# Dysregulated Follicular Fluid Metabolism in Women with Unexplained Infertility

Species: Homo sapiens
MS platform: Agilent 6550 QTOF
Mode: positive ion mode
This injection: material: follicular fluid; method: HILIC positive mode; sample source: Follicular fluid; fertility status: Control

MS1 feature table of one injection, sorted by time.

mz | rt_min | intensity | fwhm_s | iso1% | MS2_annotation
332.3281 | 0.92 | 5.4e4 | 13 | - |
326.3749 | 0.92 | 3.1e4 | 11 | - |
663.4493 | 0.99 | 3.2e6 | 10 | 43 |
512.4999 | 0.99 | 1.2e6 | 10 | - | C32H66NO3+
540.5311 | 0.99 | 1.2e6 | 10 | - | C34H70NO3+
637.3012 | 0.99 | 4.7e5 | 10 | - |
874.7787 | 0.99 | 2.0e5 | 10 | 53 | C55H104NO6+
304.2970 | 0.99 | 1.6e5 | 13 | 20 |
607.3859 | 0.99 | 1.1e5 | 10 | 42 |
898.7774 | 0.99 | 1.0e5 | 13 | - |
778.5472 | 0.99 | 8.1e4 | 13 | 47 |
685.4299 | 0.99 | 7.1e4 | 10 | 44 |
900.7921 | 0.99 | 7.0e4 | 10 | 52 |
896.7621 | 0.99 | 6.9e4 | 24 | - |
355.2806 | 0.99 | 5.1e4 | 10 | - |
648.4572 | 0.99 | 4.9e4 | 10 | - |
327.2497 | 0.99 | 4.8e4 | 10 | - |
391.2802 | 0.99 | 4.6e4 | 10 | - |
848.7619 | 0.99 | 4.5e4 | 10 | 49 |
764.5320 | 0.99 | 4.5e4 | 13 | 50 |
358.2243 | 0.99 | 4.4e4 | 10 | - |
372.2397 | 0.99 | 4.0e4 | 13 | - |
902.8062 | 0.99 | 3.4e4 | 10 | - |
820.7308 | 0.99 | 3.2e4 | 15 | - |
846.7465 | 0.99 | 3.1e4 | 15 | - |
794.7149 | 0.99 | 3.1e4 | 15 | - |
707.4845 | 0.99 | 2.9e4 | 13 | - |
822.7447 | 0.99 | 2.3e4 | 24 | - |
708.4932 | 0.99 | 2.2e4 | 13 | - |
850.7748 | 0.99 | 2.1e4 | 10 | - |
149.0217 | 0.99 | 1.9e4 | 11 | - |
368.4209 | 0.99 | 1.9e4 | 13 | - |
284.3281 | 0.99 | 1.5e4 | 13 | - |
256.2968 | 0.99 | 1.5e4 | 13 | - |
338.3390 | 1.03 | 4.9e5 | 8 | 21 |
599.3852 | 1.03 | 1.4e5 | 11 | - |
722.5013 | 1.03 | 1.2e5 | 13 | 37 |
634.4470 | 1.03 | 1.2e5 | 21 | 32 |
596.5925 | 1.03 | 1.1e5 | 18 | - |
678.4729 | 1.03 | 1.1e5 | 16 | 38 |
590.4211 | 1.03 | 9.6e4 | 8 | 31 |
766.5255 | 1.03 | 9.3e4 | 13 | 39 |
315.2290 | 1.03 | 7.5e4 | 11 | - |
440.4056 | 1.03 | 7.4e4 | 8 | - |
546.3946 | 1.03 | 6.7e4 | 11 | 33 |
468.4367 | 1.03 | 5.5e4 | 8 | - |
854.5760 | 1.03 | 4.6e4 | 8 | 44 |
502.3691 | 1.03 | 4.1e4 | 19 | - |
721.5071 | 1.03 | 3.7e4 | 13 | - |
512.4108 | 1.03 | 2.9e4 | 13 | - |
882.5624 | 1.03 | 2.8e4 | 8 | - |
556.4360 | 1.03 | 2.8e4 | 13 | - |
526.4248 | 1.03 | 2.6e4 | 13 | 32 |
898.6017 | 1.03 | 2.6e4 | 8 | - |
570.4517 | 1.03 | 2.6e4 | 13 | 34 |
614.4773 | 1.03 | 2.5e4 | 13 | 40 |
600.4623 | 1.03 | 2.4e4 | 13 | - |
468.3848 | 1.03 | 2.2e4 | 13 | 30 |
644.4877 | 1.03 | 2.0e4 | 13 | - |
458.3423 | 1.03 | 2.0e4 | 19 | - |
482.4005 | 1.03 | 1.9e4 | 13 | 33 |
658.5028 | 1.03 | 1.7e4 | 13 | - |
540.4419 | 1.03 | 1.5e4 | 13 | - |
496.4165 | 1.03 | 1.4e4 | 13 | - |
688.5141 | 1.03 | 1.4e4 | 16 | - |
702.5272 | 1.03 | 1.4e4 | 13 | - |
616.4567 | 1.03 | 1.3e4 | 11 | - |
584.4673 | 1.03 | 1.2e4 | 13 | - |
609.2803 | 1.08 | 1.3e7 | 17 | 64 | Reserpine, C33H40N2O9 [M+H]+
389.2480 | 1.08 | 1.9e5 | 8 | - |
150.1262 | 1.08 | 1.2e5 | 17 | 10 |
579.2650 | 1.08 | 8.2e4 | 11 | 33 |
631.2570 | 1.08 | 7.0e4 | 8 | 32 |
442.3332 | 1.08 | 6.7e4 | 11 | 29 |
447.2890 | 1.08 | 6.3e4 | 8 | - |
607.2594 | 1.08 | 6.3e4 | 11 | 60 |
139.1215 | 1.08 | 6.1e4 | 22 | - |
381.2574 | 1.08 | 5.7e4 | 8 | - |
376.3056 | 1.08 | 5.0e4 | 8 | - |
191.1770 | 1.08 | 4.0e4 | 11 | - |
425.3043 | 1.08 | 3.2e4 | 8 | - |
352.3171 | 1.08 | 3.1e4 | 22 | - |
500.3742 | 1.08 | 2.9e4 | 8 | - |
420.3278 | 1.08 | 2.8e4 | 8 | - |
135.1149 | 1.08 | 2.2e4 | 11 | - |
336.3222 | 1.08 | 2.0e4 | 19 | - |
341.2649 | 1.08 | 1.7e4 | 15 | - |
578.3691 | 1.08 | 1.4e4 | 14 | - |
282.2761 | 1.08 | 1.4e4 | 15 | - |
647.2309 | 1.08 | 1.3e4 | 8 | - |
257.1985 | 1.08 | 1.3e4 | 25 | - |
415.2086 | 1.13 | 2.1e6 | 12 | 23 |
274.2721 | 1.13 | 1.4e6 | 22 | 16 | C16H36NO2+
119.0842 | 1.13 | 4.6e5 | 12 | 9 |
437.1903 | 1.13 | 4.6e5 | 12 | 23 |
302.3028 | 1.13 | 3.8e5 | 9 | 20 | C18H40NO2+
330.3338 | 1.13 | 2.4e5 | 9 | 17 |
316.2093 | 1.13 | 2.1e5 | 11 | - |
432.2344 | 1.13 | 1.7e5 | 18 | 24 |
358.3644 | 1.13 | 1.3e5 | 9 | 21 |
367.2656 | 1.13 | 8.7e4 | 11 | - |
453.1632 | 1.13 | 8.5e4 | 12 | - |
384.2920 | 1.13 | 6.7e4 | 11 | 27 |
286.2136 | 1.13 | 6.2e4 | 9 | - |
288.2866 | 1.13 | 5.3e4 | 9 | 22 |
486.3570 | 1.13 | 5.2e4 | 12 | 20 |
356.3487 | 1.13 | 4.9e4 | 9 | 22 |
318.2971 | 1.13 | 4.2e4 | 9 | 30 |
148.1105 | 1.13 | 3.9e4 | 25 | 12 |
228.2297 | 1.13 | 3.7e4 | 9 | - |
397.2067 | 1.13 | 3.5e4 | 18 | 24 |
105.0686 | 1.13 | 3.2e4 | 15 | - |
473.2636 | 1.13 | 3.0e4 | 15 | - |
135.0788 | 1.13 | 3.0e4 | 12 | - |
309.2240 | 1.13 | 2.9e4 | 9 | - |
258.2765 | 1.13 | 2.4e4 | 9 | - |
115.0527 | 1.13 | 2.3e4 | 15 | - |
256.2608 | 1.13 | 2.2e4 | 27 | - |
555.3582 | 1.13 | 2.1e4 | 9 | - |
150.1027 | 1.13 | 1.7e4 | 12 | - |
286.3071 | 1.13 | 1.6e4 | 12 | - |
529.3774 | 1.13 | 1.5e4 | 11 | - |
360.2345 | 1.13 | 1.3e4 | 9 | - |
346.3277 | 1.13 | 1.3e4 | 12 | - |
530.3063 | 1.17 | 6.5e4 | 15 | 31 |
625.2699 | 1.17 | 4.0e4 | 32 | 34 | C33H41N2O10+
471.3206 | 1.17 | 3.4e4 | 15 | - |
476.3021 | 1.17 | 3.2e4 | 15 | 23 |
267.1776 | 1.17 | 2.4e4 | 15 | - |
243.1811 | 1.17 | 2.0e4 | 15 | 29 |
382.4115 | 1.17 | 1.5e4 | 12 | - |
758.5649 | 1.22 | 2.1e6 | 12 | 44 | PC 34:2, C42H80NO8P [M+H]+
782.5644 | 1.22 | 1.3e6 | 12 | 45 |
784.5794 | 1.22 | 8.4e5 | 12 | 45 |
786.5951 | 1.22 | 7.7e5 | 12 | - |
810.5952 | 1.22 | 5.0e5 | 9 | 49 | C46H84NO8P [M+H]+
808.5787 | 1.22 | 3.5e5 | 12 | - |
806.5639 | 1.22 | 3.5e5 | 9 | 48 | C46H80NO8P [M+H]+
780.5457 | 1.22 | 1.4e5 | 12 | 43 |
788.6046 | 1.22 | 1.2e5 | 18 | - |
804.5448 | 1.22 | 7.1e4 | 12 | 45 |
744.5778 | 1.22 | 2.8e4 | 18 | - |
388.2505 | 1.22 | 2.6e4 | 19 | - |
772.5824 | 1.22 | 2.2e4 | 16 | - |
732.5454 | 1.22 | 2.0e4 | 12 | - |
327.1985 | 1.22 | 1.2e4 | 19 | - |
876.7934 | 1.28 | 1.0e5 | 13 | 50 |
874.7781 | 1.28 | 8.0e4 | 13 | 57 |
902.8078 | 1.28 | 4.1e4 | 16 | 61 | C57H108NO6+
850.7771 | 1.28 | 3.2e4 | 16 | 52 |
231.1181 | 1.28 | 3.1e4 | 16 | - |
900.7921 | 1.28 | 2.7e4 | 13 | - |
253.1619 | 1.28 | 2.3e4 | 19 | - |
275.1437 | 1.28 | 2.2e4 | 19 | - |
848.7620 | 1.28 | 2.1e4 | 13 | - |
344.2239 | 1.28 | 1.8e4 | 19 | 20 |
881.7479 | 1.28 | 1.6e4 | 10 | 52 |
283.1727 | 1.28 | 1.6e4 | 20 | - |
879.7323 | 1.28 | 1.5e4 | 10 | - |
245.1333 | 1.28 | 1.4e4 | 19 | - |
130.1574 | 1.34 | 1.4e5 | 29 | 8 |
217.1024 | 1.34 | 4.0e4 | 17 | 11 |
195.1206 | 1.34 | 3.3e4 | 17 | - |
239.1462 | 1.34 | 3.2e4 | 20 | 11 |
185.1268 | 1.34 | 2.7e4 | 17 | - |
133.0833 | 1.34 | 1.9e4 | 23 | - |
100.0747 | 1.34 | 1.9e4 | 25 | - |
639.2855 | 1.34 | 1.7e4 | 17 | 46 |
126.0908 | 1.34 | 1.5e4 | 14 | - |
227.1730 | 1.34 | 1.4e4 | 21 | - |
881.2346 | 1.34 | 1.4e4 | 25 | 37 |
114.0899 | 1.39 | 4.7e4 | 41 | 6 |
218.2090 | 1.39 | 3.8e4 | 24 | 12 |
248.2194 | 1.39 | 2.6e4 | 21 | 14 |
123.0535 | 1.39 | 2.5e4 | 17 | - |
489.3302 | 1.39 | 2.3e4 | 30 | 25 |
181.0702 | 1.39 | 2.2e4 | 21 | - |
261.1282 | 1.39 | 1.9e4 | 20 | - |
173.0765 | 1.39 | 1.7e4 | 17 | - |
217.1680 | 1.45 | 1.5e5 | 45 | 14 |
230.2455 | 1.45 | 3.9e4 | 25 | 15 |
293.2410 | 1.51 | 1.6e5 | 29 | 15 |
246.2042 | 1.51 | 1.1e5 | 25 | 12 |
153.0643 | 1.51 | 4.4e4 | 19 | 9 |
160.1314 | 1.51 | 2.6e4 | 35 | 12 |
208.1523 | 1.57 | 1.0e5 | 28 | 10 |
249.0741 | 1.57 | 3.7e4 | 68 | 14 |
340.2560 | 1.57 | 2.5e4 | 32 | - |
441.3274 | 1.57 | 1.3e4 | 29 | - |
202.1786 | 1.63 | 2.6e6 | 23 | 11 |
102.0903 | 1.63 | 5.7e4 | 27 | 6 |
235.0590 | 1.70 | 2.2e5 | 68 | 10 |
323.1723 | 1.70 | 2.9e4 | 23 | 21 |
537.5302 | 1.70 | 2.9e4 | 48 | 35 |
565.5611 | 1.76 | 2.2e4 | 53 | 42 |
112.0746 | 1.76 | 1.4e4 | 38 | - |
275.1023 | 1.76 | 1.3e4 | 50 | - |
171.1477 | 1.83 | 1.9e5 | 27 | 9 |
118.0866 | 1.83 | 1.8e4 | 50 | - |
453.3391 | 1.83 | 1.5e4 | 31 | 31 |
